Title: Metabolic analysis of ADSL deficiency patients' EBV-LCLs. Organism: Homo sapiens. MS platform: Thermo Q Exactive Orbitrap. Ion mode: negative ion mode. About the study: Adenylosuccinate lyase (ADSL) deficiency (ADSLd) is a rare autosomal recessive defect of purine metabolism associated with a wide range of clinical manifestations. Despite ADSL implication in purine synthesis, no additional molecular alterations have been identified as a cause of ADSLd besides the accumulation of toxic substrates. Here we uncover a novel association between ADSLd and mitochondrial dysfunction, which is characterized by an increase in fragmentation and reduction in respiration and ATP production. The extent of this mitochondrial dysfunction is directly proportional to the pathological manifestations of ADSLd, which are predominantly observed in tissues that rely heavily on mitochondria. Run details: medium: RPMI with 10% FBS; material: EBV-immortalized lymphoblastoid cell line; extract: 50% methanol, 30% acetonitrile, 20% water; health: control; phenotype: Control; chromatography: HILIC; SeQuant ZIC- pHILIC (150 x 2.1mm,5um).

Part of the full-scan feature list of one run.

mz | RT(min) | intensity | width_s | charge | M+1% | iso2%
149.097 | 12.47 | 1.3e5 | 237 | - | - | -
185.118 | 12.47 | 9.8e4 | 6 | - | - | -
113.036 | 12.47 | 8.1e4 | 20 | - | - | -
115.040 | 12.49 | 5.3e5 | 69 | - | - | -
107.050 | 12.49 | 1.4e5 | 339 | - | - | -
323.029 | 12.49 | 8.2e4 | 13 | - | - | -
761.004 | 12.49 | 7.2e4 | 9 | - | - | -
402.995 | 12.51 | 4.4e5 | 8 | - | - | -
289.033 | 12.51 | 4.3e5 | 11 | - | - | -
663.026 | 12.51 | 2.7e5 | 9 | - | - | -
685.008 | 12.51 | 2.2e5 | 10 | - | - | -
159.066 | 12.51 | 1.5e5 | 272 | - | - | -
387.010 | 12.51 | 1.5e5 | 11 | - | - | -
782.984 | 12.51 | 9.9e4 | 8 | - | - | -
135.945 | 12.51 | 8.1e4 | 6 | - | - | -
305.069 | 12.51 | 7.5e4 | 14 | - | - | -
129.056 | 12.53 | 5.2e5 | 294 | - | - | -
587.031 | 12.53 | 3.1e5 | 9 | 1 | 27 | -
96.975 | 12.53 | 2.9e5 | 11 | - | - | -
216.981 | 12.53 | 2.7e5 | 91 | - | - | -
161.046 | 12.53 | 2.1e5 | 32 | - | - | -
307.080 | 12.53 | 8.1e4 | 6 | - | - | -
164.083 | 12.53 | 7.6e4 | 8 | - | - | -
96.979 | 12.55 | 5.0e5 | 8 | - | - | -
294.906 | 12.55 | 8.3e4 | 10 | - | - | -
96.997 | 12.55 | 7.5e4 | 20 | - | - | -
139.023 | 12.55 | 7.3e4 | 29 | - | - | -
680.788 | 12.55 | 6.7e4 | 11 | - | - | -
289.116 | 12.58 | 4.1e5 | 9 | - | - | -
141.067 | 12.58 | 1.0e5 | 6 | - | - | -
387.093 | 12.58 | 9.0e4 | 9 | - | - | -
335.102 | 12.58 | 7.9e4 | 10 | - | - | -
93.018 | 12.58 | 6.8e4 | 45 | - | - | -
428.847 | 12.58 | 5.1e4 | 14 | - | - | -
96.980 | 12.60 | 4.8e5 | 11 | - | - | -
175.036 | 12.60 | 2.3e5 | 8 | - | - | -
132.030 | 12.60 | 2.2e5 | 18 | - | - | -
198.992 | 12.60 | 1.1e5 | 47 | - | - | -
668.816 | 12.60 | 9.9e4 | 16 | - | - | -
194.917 | 12.60 | 9.2e4 | 9 | - | - | -
108.022 | 12.60 | 6.5e4 | 14 | - | - | -
125.900 | 12.62 | 2.0e5 | 34 | - | - | -
184.002 | 12.62 | 1.8e5 | 9 | - | - | -
454.839 | 12.62 | 1.4e5 | 11 | - | - | -
207.103 | 12.62 | 9.6e4 | 140 | - | - | -
239.129 | 12.62 | 8.3e4 | 8 | - | - | -
729.777 | 12.62 | 6.2e4 | 13 | - | - | -
235.987 | 12.64 | 1.7e5 | 11 | - | - | -
826.774 | 12.64 | 1.1e5 | 5 | - | - | -
752.742 | 12.64 | 6.1e4 | 6 | - | - | -
227.129 | 12.64 | 5.7e4 | 10 | - | - | -
169.123 | 12.64 | 5.5e4 | 15 | - | - | -
142.051 | 12.66 | 2.9e5 | 262 | - | - | -
74.025 | 12.66 | 2.6e5 | 177 | - | - | -
103.059 | 12.66 | 5.4e4 | 42 | - | - | -
362.051 | 12.68 | 7.0e5 | 10 | 1 | 9 | -
630.819 | 12.68 | 3.0e5 | 45 | - | - | -
294.872 | 12.68 | 1.2e5 | 29 | - | - | -
88.004 | 12.68 | 8.9e4 | 162 | - | - | -
460.028 | 12.68 | 8.1e4 | 6 | - | - | -
145.087 | 12.68 | 7.3e4 | 13 | - | - | -
92.026 | 12.68 | 7.1e4 | 10 | - | - | -
631.799 | 12.68 | 6.5e4 | 13 | - | - | -
582.811 | 12.68 | 5.8e4 | 16 | - | - | -
98.025 | 12.70 | 4.9e5 | 16 | - | - | -
194.900 | 12.70 | 4.0e5 | 35 | - | - | -
532.842 | 12.70 | 3.0e5 | 57 | - | - | -
96.980 | 12.70 | 2.5e5 | 14 | - | - | -
102.020 | 12.70 | 1.1e5 | 21 | - | - | -
750.778 | 12.70 | 8.5e4 | 19 | - | - | -
137.036 | 12.70 | 8.2e4 | 37 | - | - | -
119.035 | 12.70 | 7.5e4 | 38 | - | - | -
141.056 | 12.70 | 7.0e4 | 18 | - | - | -
127.051 | 12.70 | 6.5e4 | 6 | - | - | -
619.827 | 12.70 | 6.3e4 | 10 | - | - | -
296.870 | 12.70 | 5.3e4 | 11 | - | - | -
96.973 | 12.72 | 4.2e5 | 18 | - | - | -
164.957 | 12.72 | 8.7e4 | 10 | - | - | -
71.014 | 12.72 | 8.3e4 | 318 | - | - | -
196.098 | 12.72 | 8.3e4 | 209 | - | - | -
167.058 | 12.72 | 6.5e4 | 24 | - | - | -
319.044 | 12.74 | 1.5e5 | 19 | - | - | -
183.103 | 12.74 | 5.8e4 | 40 | - | - | -
417.021 | 12.74 | 5.4e4 | 9 | - | - | -
87.009 | 12.76 | 3.1e5 | 18 | - | - | -
213.078 | 12.76 | 1.1e5 | 28 | - | - | -
354.839 | 12.76 | 1.1e5 | 18 | - | - | -
215.002 | 12.76 | 7.9e4 | 5 | - | - | -
125.061 | 12.76 | 5.7e4 | 14 | - | - | -
654.764 | 12.76 | 5.1e4 | 13 | - | - | -
298.963 | 12.78 | 3.8e5 | 29 | - | - | -
98.956 | 12.78 | 2.6e5 | 33 | - | - | -
357.000 | 12.78 | 2.1e5 | 9 | - | - | -
196.867 | 12.78 | 7.2e4 | 19 | - | - | -
178.884 | 12.81 | 4.8e5 | 39 | - | - | -
198.893 | 12.81 | 2.6e5 | 31 | - | - | -
116.035 | 12.81 | 1.5e5 | 344 | - | - | -
554.825 | 12.81 | 1.5e5 | 23 | - | - | -
127.897 | 12.81 | 9.5e4 | 71 | - | - | -
489.994 | 12.81 | 5.4e4 | 9 | - | - | -
